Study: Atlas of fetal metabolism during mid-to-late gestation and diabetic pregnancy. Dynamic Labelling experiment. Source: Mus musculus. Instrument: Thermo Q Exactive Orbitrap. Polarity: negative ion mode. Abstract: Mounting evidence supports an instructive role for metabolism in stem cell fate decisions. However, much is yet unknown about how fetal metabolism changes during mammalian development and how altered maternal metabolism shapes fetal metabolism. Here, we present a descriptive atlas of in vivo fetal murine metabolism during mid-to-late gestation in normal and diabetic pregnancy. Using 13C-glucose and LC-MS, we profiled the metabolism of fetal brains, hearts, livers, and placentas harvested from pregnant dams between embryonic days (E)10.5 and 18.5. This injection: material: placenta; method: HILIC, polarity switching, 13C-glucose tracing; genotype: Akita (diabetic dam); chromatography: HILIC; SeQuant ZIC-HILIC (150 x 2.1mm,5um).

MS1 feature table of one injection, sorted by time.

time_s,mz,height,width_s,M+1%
396,219.8807,7.1e4,23,-
396,401.7819,3.8e4,13,-
396,378.7675,3.4e4,16,-
396,182.9088,3.4e4,23,-
396,310.8370,2.9e4,13,-
396,188.9013,2.6e4,13,-
400,162.9561,8.7e4,204,-
400,140.9379,6.3e4,72,-
400,193.0337,4.9e4,13,-
400,396.1128,4.1e4,26,-
400,122.9660,4.1e4,32,-
400,300.8582,3.4e4,16,-
400,96.9875,3.4e4,19,-
400,125.9582,3.2e4,13,-
403,210.9998,1.6e5,13,-
403,86.5137,1.5e5,13,-
403,159.0282,8.7e4,13,-
403,78.9553,8.3e4,32,-
403,80.0102,3.8e4,32,-
403,123.9005,3.8e4,26,-
403,127.0748,3.0e4,13,-
406,306.9127,1.8e5,13,-
406,311.1080,1.5e5,25,-
406,530.0780,1.5e5,10,-
406,111.0184,9.8e4,16,-
406,153.0264,9.8e4,10,-
406,274.1762,8.3e4,16,-
406,317.1284,7.8e4,19,-
406,336.1664,6.8e4,19,-
406,95.0235,5.1e4,19,-
406,116.9536,4.3e4,29,-
406,135.0431,3.3e4,23,-
409,223.0087,1.8e5,16,-
409,304.9545,1.8e5,13,-
409,186.0262,1.7e5,16,-
409,239.0758,1.6e5,16,-
409,376.8941,1.5e5,13,-
409,101.0704,1.3e5,22,-
409,165.0176,1.2e5,13,-
409,427.1238,1.1e5,16,-
